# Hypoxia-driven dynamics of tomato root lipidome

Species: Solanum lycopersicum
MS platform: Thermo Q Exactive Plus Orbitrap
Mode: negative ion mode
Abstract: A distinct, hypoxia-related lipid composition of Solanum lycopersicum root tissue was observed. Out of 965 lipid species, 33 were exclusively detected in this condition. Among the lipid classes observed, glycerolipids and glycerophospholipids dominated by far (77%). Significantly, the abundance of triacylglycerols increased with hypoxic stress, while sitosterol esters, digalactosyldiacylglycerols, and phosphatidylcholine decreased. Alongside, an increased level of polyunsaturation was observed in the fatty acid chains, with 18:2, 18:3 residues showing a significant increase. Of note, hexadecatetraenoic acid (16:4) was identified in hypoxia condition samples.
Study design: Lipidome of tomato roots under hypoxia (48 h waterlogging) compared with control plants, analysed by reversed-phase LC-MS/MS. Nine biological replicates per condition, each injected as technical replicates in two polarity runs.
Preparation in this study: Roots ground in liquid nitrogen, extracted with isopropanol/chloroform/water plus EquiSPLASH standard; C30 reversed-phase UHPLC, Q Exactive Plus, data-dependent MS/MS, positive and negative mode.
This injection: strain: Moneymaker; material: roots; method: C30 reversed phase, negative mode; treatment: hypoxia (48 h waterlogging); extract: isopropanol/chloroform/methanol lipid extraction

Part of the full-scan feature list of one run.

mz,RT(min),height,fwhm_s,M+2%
131.9144,4.01,3.1e5,113,-
234.8195,4.01,6.0e4,24,-
144.9172,4.04,1.1e5,49,-
112.9976,4.07,7.0e4,8,-
119.0336,4.07,5.1e4,107,-
112.9450,4.09,1.5e5,29,-
112.9875,4.09,1.2e5,33,-
170.8323,4.09,9.5e4,19,-
150.8883,4.09,7.6e4,8,-
379.1509,4.09,7.3e4,6,-
339.2329,4.12,4.1e5,14,-
393.1378,4.15,1.7e5,21,-
424.1459,4.15,1.4e5,22,-
115.9604,4.15,1.3e5,11,-
115.9153,4.15,1.3e5,35,-
158.9673,4.15,1.3e5,14,-
113.0230,4.17,2.3e5,16,-
293.2124,4.17,1.5e5,14,-
159.0385,4.17,1.4e5,11,-
438.1350,4.17,1.3e5,8,-
324.2261,4.17,6.7e4,22,-
373.1050,4.17,5.9e4,21,-
115.9251,4.17,5.6e4,33,-
158.9798,4.20,1.3e5,21,-
339.2174,4.20,5.9e4,13,-
159.9816,4.23,7.0e4,14,-
405.2225,4.23,5.9e4,17,-
158.9813,4.25,1.6e5,22,-
158.9091,4.25,1.4e5,25,-
410.2356,4.25,6.6e4,16,-
113.0244,4.28,5.4e4,11,-
550.1452,4.28,5.1e4,17,-
323.2228,4.31,2.8e5,24,-
375.1481,4.31,1.6e5,19,-
112.9800,4.31,1.5e5,38,-
144.9586,4.31,8.9e4,27,-
144.9161,4.31,7.6e4,6,-
280.8983,4.31,7.4e4,24,-
536.1174,4.33,3.2e5,21,-
409.2324,4.33,1.8e5,18,-
